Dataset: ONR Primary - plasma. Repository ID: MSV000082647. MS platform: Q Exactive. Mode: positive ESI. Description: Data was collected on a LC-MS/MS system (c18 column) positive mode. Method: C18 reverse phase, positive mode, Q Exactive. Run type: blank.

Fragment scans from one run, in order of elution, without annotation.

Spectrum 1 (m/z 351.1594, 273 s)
213.0801 0.04
239.0955 0.05
251.0950 0.07
269.1056 0.33
287.1163 1.00
288.1199 0.05
292.1206 0.04
305.1270 0.72
310.1319 0.24
328.1434 0.13

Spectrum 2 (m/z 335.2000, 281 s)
105.0700 1.00
106.0732 0.05
243.1353 0.08
253.1109 0.14
271.1215 0.96
272.1248 0.07
289.1319 0.23
294.1377 0.25

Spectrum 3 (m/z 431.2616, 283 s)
69.0339 0.02
82.0574 0.02
83.0859 0.02
177.1657 0.02
244.7966 0.02
249.1147 0.02
431.2603 1.00

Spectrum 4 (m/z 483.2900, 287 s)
148.9695 0.09
149.0617 0.07
167.7913 0.07
193.9411 0.08
389.9720 0.07
392.8917 0.08
483.2940 1.00

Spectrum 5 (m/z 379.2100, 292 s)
56.9418 0.06
104.0179 0.06
164.8361 0.08
203.7644 0.07
315.1092 0.13
379.2095 1.00

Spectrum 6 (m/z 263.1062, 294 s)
56.9653 0.06
175.0279 0.12
181.0534 0.06
199.0641 1.00
217.0748 0.62
222.0802 0.25
240.0905 0.12

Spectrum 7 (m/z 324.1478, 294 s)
74.9310 0.06
95.0852 0.04
227.0965 0.05
245.1064 0.05
253.1114 0.15
265.1113 0.12
283.1212 0.52
301.0981 0.04
301.1318 1.00
302.1366 0.04
305.2591 0.04
306.1719 0.05
319.1429 0.98
324.1495 0.33

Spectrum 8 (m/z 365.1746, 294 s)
69.0450 0.06
126.0525 0.26
227.0955 0.05
240.2321 0.13
253.1107 0.08
262.2138 0.19
265.1105 0.09
283.1210 0.39
301.1316 1.00
302.1348 0.08
306.1364 0.05
307.2714 0.23
319.1425 0.95
320.1461 0.06
324.1480 0.30
333.1581 0.04
342.1587 0.21

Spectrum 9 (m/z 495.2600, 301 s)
54.0229 0.04
54.0253 0.03
65.0809 0.04
87.9991 0.04
93.9737 0.04
144.9321 0.04
330.2796 0.19
331.2831 0.05
340.0277 0.04
388.2592 0.04
495.2566 1.00

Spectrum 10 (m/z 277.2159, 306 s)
57.0705 0.23
61.9289 0.09
67.0547 0.42
71.0858 0.15
79.0544 0.47
81.0700 0.60
83.0858 0.15
84.9597 0.19
91.0545 0.20
93.0700 0.79
95.0493 0.20
95.0857 0.59
105.0697 0.16
107.0856 0.51
109.1010 0.46
119.0857 0.38
121.1013 0.98
123.0806 0.12
123.1168 0.19
131.0858 0.12
133.1010 0.38
135.1168 1.00
137.0962 0.10
145.1016 0.14
149.1331 0.25
161.1327 0.24
163.1117 0.13
213.0798 0.49
213.9226 0.13
218.1591 0.13
230.9575 0.14
235.1690 0.18
235.9619 0.11
241.1947 0.20
249.2214 0.16
259.2055 0.41

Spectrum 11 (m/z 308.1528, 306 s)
267.1264 0.16
285.1371 1.00
286.1408 0.06
303.1472 0.31
308.1532 0.30

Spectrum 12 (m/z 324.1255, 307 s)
70.9583 0.05
281.0834 0.13
283.0988 0.61
284.1028 0.06
299.0930 0.05
301.1093 1.00
302.1121 0.09
315.1254 0.06
324.1255 0.44
